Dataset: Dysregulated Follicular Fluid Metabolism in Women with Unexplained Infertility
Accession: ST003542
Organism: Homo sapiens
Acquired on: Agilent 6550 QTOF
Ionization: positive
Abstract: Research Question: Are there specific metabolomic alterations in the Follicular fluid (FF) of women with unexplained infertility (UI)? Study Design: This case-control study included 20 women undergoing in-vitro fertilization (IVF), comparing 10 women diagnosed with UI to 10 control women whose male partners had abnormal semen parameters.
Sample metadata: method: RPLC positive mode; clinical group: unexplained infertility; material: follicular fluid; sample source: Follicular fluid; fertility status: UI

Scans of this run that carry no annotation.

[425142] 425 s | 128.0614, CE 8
MZ Relative
128.061 100
115.053 2
111.007 1
105.068 1
102.046 10

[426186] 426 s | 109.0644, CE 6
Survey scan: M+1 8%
MZ Relative
109.289 1
109.102 4
109.065 100
108.080 7

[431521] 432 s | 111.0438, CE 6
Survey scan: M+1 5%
MZ Relative
111.246 1
111.078 2
111.044 100
110.068 4

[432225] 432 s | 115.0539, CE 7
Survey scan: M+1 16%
MZ Relative
115.094 2
115.053 100
114.126 2
114.091 2
114.044 1

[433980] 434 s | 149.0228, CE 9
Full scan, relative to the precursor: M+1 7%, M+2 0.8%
MZ Relative
149.023 100
121.028 31

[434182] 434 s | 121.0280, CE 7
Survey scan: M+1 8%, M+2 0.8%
MZ Relative
121.063 4
121.028 100
120.960 2
120.085 1
120.061 2

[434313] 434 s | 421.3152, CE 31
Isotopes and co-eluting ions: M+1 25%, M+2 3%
MZ Relative
377.259 39
376.257 100
358.220 2
303.188 5
302.183 20
293.184 12
292.200 8
218.124 4
217.053 3
210.129 4
209.127 8
149.023 2

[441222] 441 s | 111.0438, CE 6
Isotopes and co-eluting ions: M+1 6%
MZ Relative
111.081 2
111.043 100

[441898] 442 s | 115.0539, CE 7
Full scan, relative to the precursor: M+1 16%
MZ Relative
115.053 100
114.092 6

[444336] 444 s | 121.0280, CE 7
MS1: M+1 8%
MZ Relative
121.028 100
105.071 1

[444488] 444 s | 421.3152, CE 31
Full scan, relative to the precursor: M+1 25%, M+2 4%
MZ Relative
377.260 40
376.258 100
323.235 2
303.188 5
302.182 16
293.185 8
292.200 11
276.176 4
255.100 2
233.112 2
218.127 3
217.053 4
210.128 3
210.112 5
209.127 12
193.124 2
177.126 3
136.087 3
131.047 5
126.053 4
124.081 3
117.069 2
102.090 3

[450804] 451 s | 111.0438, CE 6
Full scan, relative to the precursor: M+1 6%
MZ Relative
111.077 3
111.043 100

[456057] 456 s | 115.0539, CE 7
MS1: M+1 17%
MZ Relative
115.054 100
114.089 1

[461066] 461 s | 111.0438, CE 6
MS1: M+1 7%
MZ Relative
111.078 2
111.044 100

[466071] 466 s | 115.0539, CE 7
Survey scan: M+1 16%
MZ Relative
115.095 2
115.054 100
114.962 2
114.103 1
114.092 1

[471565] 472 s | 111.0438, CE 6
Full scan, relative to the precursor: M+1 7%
MZ Relative
111.044 100
109.060 1

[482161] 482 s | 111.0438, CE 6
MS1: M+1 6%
MZ Relative
111.080 2
111.043 100
110.058 1

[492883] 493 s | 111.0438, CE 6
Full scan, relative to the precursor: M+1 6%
MZ Relative
111.081 3
111.043 100
110.066 1

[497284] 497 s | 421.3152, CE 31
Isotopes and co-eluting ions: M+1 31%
MZ Relative
419.273 5
377.259 37
376.256 100
358.246 3
343.226 3
303.187 5
302.184 21
293.183 10
292.202 7
276.177 3
245.093 3
243.102 2
228.201 3
227.198 3
218.131 3
209.128 4
205.099 2
156.130 3
151.109 4
133.100 3
123.077 6
109.097 3
108.044 2
105.068 4
101.057 3

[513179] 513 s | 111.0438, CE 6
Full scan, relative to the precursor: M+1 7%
MZ Relative
111.078 5
111.043 100

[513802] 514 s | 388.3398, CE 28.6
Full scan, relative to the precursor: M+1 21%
MZ Relative
371.289 7
370.188 12
346.110 7
343.105 13
342.100 10
331.130 9
317.111 15
317.078 9
315.225 13
297.184 14
267.109 7
265.097 9
260.127 16
255.172 10
252.183 10
247.133 9
231.133 13
215.159 17
175.014 8
173.093 14
134.060 10
133.100 15
121.063 9
119.051 10
109.064 13
107.084 16
106.073 11
105.068 100

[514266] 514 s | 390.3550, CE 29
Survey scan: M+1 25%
MZ Relative
356.133 59
353.247 39
345.144 55
341.204 29
333.165 51
330.216 36
319.035 100
313.178 60
289.169 22
285.295 84
255.209 58
254.094 39
231.133 29
193.059 33
183.118 22
177.127 78
176.015 44
157.105 28
149.057 26
135.115 94
133.098 83
131.083 26
123.114 45
123.079 38
121.062 62
112.990 41
107.074 25
105.068 83

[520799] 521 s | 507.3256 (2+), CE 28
MZ Relative
507.325 100
490.326 2
489.365 1
446.233 2
429.215 3
364.291 2
360.047 1
349.246 1
292.232 1
251.232 2
233.150 2
226.183 2
199.137 1
195.058 4
184.071 8
179.115 1
175.131 1
171.061 3
147.120 3
146.981 2
145.086 1
141.128 1
137.055 1
124.997 7
121.100 2
112.047 3
105.068 3
104.106 18

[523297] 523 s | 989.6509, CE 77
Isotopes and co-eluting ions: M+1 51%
MZ Relative
987.636 8
502.334 12
431.182 6
332.020 3
184.069 100
166.058 26
124.999 31
104.107 97

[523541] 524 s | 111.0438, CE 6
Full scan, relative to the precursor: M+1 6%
MZ Relative
111.079 4
111.043 100

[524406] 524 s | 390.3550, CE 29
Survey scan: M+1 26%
MZ Relative
374.167 44
355.243 8
297.220 24
286.133 51
242.195 22
205.192 17
184.078 32
174.052 37
141.125 17
137.091 7
119.086 78
105.068 100
102.087 37

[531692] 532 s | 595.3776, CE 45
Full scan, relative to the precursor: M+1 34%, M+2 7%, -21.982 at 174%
MZ Relative
595.378 100
593.382 3
551.313 2
537.249 2
509.265 13
495.241 2
347.165 6
331.166 2
313.029 2
271.148 4
265.099 2
257.130 2
254.128 3
214.113 3
203.014 2
200.097 2
199.131 2
184.104 4
184.066 3
171.078 2
171.060 2
166.060 2
155.065 2
142.061 3
135.080 3
127.034 4
112.048 8
104.109 8

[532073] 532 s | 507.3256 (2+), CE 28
MZ Relative
507.325 100
478.322 2
464.274 3
462.276 6
379.196 2
349.667 2
342.336 4
313.270 4
287.055 3
240.092 3
223.068 3
222.085 3
208.636 5
200.097 2
195.055 8
184.072 32
181.024 3
174.103 2
166.065 3
165.092 2
160.117 2
159.089 2
148.534 4
142.057 2
136.049 2
124.999 4
105.111 6
104.106 63

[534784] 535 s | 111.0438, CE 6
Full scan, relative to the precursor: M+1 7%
MZ Relative
111.081 3
111.044 100

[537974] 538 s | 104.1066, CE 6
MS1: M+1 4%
MZ Relative
104.106 100
103.053 4

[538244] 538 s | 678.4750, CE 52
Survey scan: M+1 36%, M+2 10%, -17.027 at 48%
MZ Relative
288.142 9
271.147 24
247.201 100
219.209 32
205.064 13
200.102 20
185.074 21
184.170 25
184.071 37
177.110 21
173.134 14
171.060 22
170.086 17
160.121 15
159.077 14
156.072 30
155.069 14
150.073 14
149.095 19
147.082 46
142.057 17
135.113 36
135.081 30
133.084 86
122.066 30
121.064 99
119.086 26
109.057 37

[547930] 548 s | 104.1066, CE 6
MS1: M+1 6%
MZ Relative
104.106 100
101.042 10

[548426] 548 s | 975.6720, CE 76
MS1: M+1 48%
MZ Relative
480.350 18
459.656 16
349.202 86
313.269 51
221.007 54
104.106 100

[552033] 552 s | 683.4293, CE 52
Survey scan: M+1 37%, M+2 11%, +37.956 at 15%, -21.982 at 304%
MZ Relative
683.429 100
597.317 9
596.286 4
557.306 5
454.324 2
435.212 7
359.203 3
347.168 6
287.146 7
248.200 3
243.118 6
240.065 3
217.147 2
215.083 4
209.174 3
207.092 7
199.088 4
197.132 3
183.096 3
170.090 3
156.073 9
155.069 5
145.061 3
126.064 3
123.079 4
105.068 3
103.053 3
102.090 4

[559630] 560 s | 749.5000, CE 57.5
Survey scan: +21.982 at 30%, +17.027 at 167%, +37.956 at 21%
MZ Relative
746.448 14
477.219 34
259.166 47
228.204 16
227.200 19
185.169 37
184.075 75
169.139 27
135.117 25
135.079 14
133.084 100
123.160 19
121.097 38
121.066 84
109.028 55
104.102 44

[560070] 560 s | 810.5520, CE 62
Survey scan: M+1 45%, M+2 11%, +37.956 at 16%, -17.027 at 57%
MZ Relative
778.493 8
488.275 8
464.284 15
460.029 7
459.240 15
435.208 20
370.350 36
347.160 20
341.319 7
340.349 17
296.949 17
263.100 41
247.202 11
243.118 30
199.098 12
192.955 17
186.084 34
163.111 39
155.068 29
147.078 30
146.985 28
121.109 30
121.063 41
114.059 32
111.040 36
109.103 27
105.111 65
104.108 100

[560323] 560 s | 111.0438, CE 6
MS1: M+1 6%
MZ Relative
111.367 1
111.088 2
111.043 100

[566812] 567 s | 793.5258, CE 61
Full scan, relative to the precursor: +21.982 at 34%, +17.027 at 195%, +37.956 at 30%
MZ Relative
583.213 7
497.180 5
401.222 4
345.055 11
318.916 3
287.017 7
273.217 12
263.094 14
254.855 3
248.162 5
228.199 10
228.179 8
227.193 13
191.141 7
184.073 9
180.955 4
177.126 9
169.014 6
163.014 4
162.944 10
133.100 4
125.003 5
123.117 5
118.919 8
109.064 8
105.107 20
104.127 6
104.107 100

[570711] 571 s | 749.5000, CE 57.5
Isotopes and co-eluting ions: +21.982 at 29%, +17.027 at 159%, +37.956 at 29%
MZ Relative
626.370 27
520.167 52
492.135 41
487.291 37
389.060 8
373.219 35
291.229 27
247.208 14
240.100 100
236.165 88
233.064 19
215.121 27
211.127 66
193.122 26
191.030 46
184.070 67
177.126 46
151.109 41
149.103 38
147.078 87
133.100 59
121.061 39
119.083 31
105.067 74

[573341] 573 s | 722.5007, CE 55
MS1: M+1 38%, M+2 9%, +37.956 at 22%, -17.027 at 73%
MZ Relative
690.451 39
580.341 21
487.268 69
459.074 56
439.192 24
342.317 16
341.313 25
247.225 66
247.204 15
211.143 49
205.156 50
189.124 96
187.112 32
185.083 60
184.071 77
182.106 30
165.131 28
165.092 23
149.098 19
135.081 100
133.084 55
123.120 16
121.062 50
111.040 47
107.083 64
104.106 45

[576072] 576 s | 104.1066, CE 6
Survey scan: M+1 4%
MZ Relative
104.106 100
102.042 1

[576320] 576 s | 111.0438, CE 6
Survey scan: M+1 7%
MZ Relative
111.081 3
111.043 100
110.052 1

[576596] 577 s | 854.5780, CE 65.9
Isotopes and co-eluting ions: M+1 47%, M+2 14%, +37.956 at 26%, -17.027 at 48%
MZ Relative
552.344 61
507.264 47
488.415 12
487.267 24
315.177 53
287.142 100
273.129 57
244.135 33
243.988 51
243.113 78
230.114 28
228.122 33
205.089 47
199.142 23
183.108 43
170.105 50
148.083 33
147.078 81
146.980 11
142.061 33
141.060 41
127.039 16
125.054 51
112.049 93
105.071 19
104.102 38

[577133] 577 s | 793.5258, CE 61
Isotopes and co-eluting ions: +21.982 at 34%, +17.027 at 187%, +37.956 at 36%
MZ Relative
791.477 9
730.472 23
631.856 9
573.245 4
567.224 23
487.282 30
342.304 18
324.212 8
323.222 9
291.115 20
290.943 4
261.225 24
247.202 18
227.201 35
184.080 20
162.946 70
147.078 13
136.928 28
133.086 32
132.089 17
119.048 75
109.097 36
107.047 10
105.110 21
104.127 8
104.106 100

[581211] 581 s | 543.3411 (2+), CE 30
MZ Relative
541.206 3
513.801 3
507.358 4
506.355 7
483.249 3
459.217 4
447.216 6
364.190 2
346.012 3
341.311 6
340.316 5
339.283 3
316.947 4
286.938 3
284.263 2
236.982 6
227.164 3
222.017 3
203.044 2
184.071 16
162.947 10
157.110 3
146.980 4
131.083 2
123.116 3
105.109 4
104.107 100
102.091 6

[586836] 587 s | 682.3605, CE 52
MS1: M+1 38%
MZ Relative
581.237 29
533.277 7
525.233 6
525.177 31
469.112 13
413.041 7
393.083 29
391.067 11
337.019 100
290.192 7
263.099 7
249.178 6
249.024 9
243.107 9
233.134 10
229.152 5
223.006 7
189.161 10
184.072 11
154.073 7
150.100 5
147.114 14
141.071 12
133.084 7
114.089 16
111.042 11
110.103 10
104.106 23

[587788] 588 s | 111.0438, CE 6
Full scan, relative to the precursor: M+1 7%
MZ Relative
111.433 1
111.235 1
111.080 4
111.044 100

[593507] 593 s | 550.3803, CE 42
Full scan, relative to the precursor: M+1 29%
MZ Relative
530.362 3
489.277 3
343.311 3
284.102 5
283.125 3
275.269 3
266.095 4
265.102 6
262.117 3
225.032 9
224.036 3
219.112 5
189.041 3
185.077 5
184.073 81
177.994 3
166.062 33
148.984 4
146.978 3
138.994 3
131.060 2
124.999 23
123.114 4
121.062 4
114.036 3
105.111 12
105.069 3
104.107 100

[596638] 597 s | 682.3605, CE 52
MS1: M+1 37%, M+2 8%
MZ Relative
581.679 5
581.243 56
525.856 3
525.209 15
525.177 22
469.777 3
469.108 20
393.126 3
393.083 94
337.021 100
283.108 10
257.056 7
251.045 12
243.075 9
239.047 19
227.199 17
227.048 3
177.214 6
175.015 6
168.094 8
163.013 14
147.113 23

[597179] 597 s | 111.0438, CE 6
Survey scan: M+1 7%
MZ Relative
111.085 1
111.044 100

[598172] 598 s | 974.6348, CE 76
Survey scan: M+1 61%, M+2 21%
MZ Relative
909.589 11
863.270 5
575.132 11
549.998 24
530.439 33
527.210 34
518.176 12
509.250 21
487.267 45
469.127 32
465.228 6
435.179 6
413.048 7
393.081 40
337.017 42
334.305 5
281.136 11
239.046 37
215.139 21
192.959 26
163.018 32
147.111 33
123.056 41
115.076 30
107.048 45
105.109 59
104.116 69
104.104 100
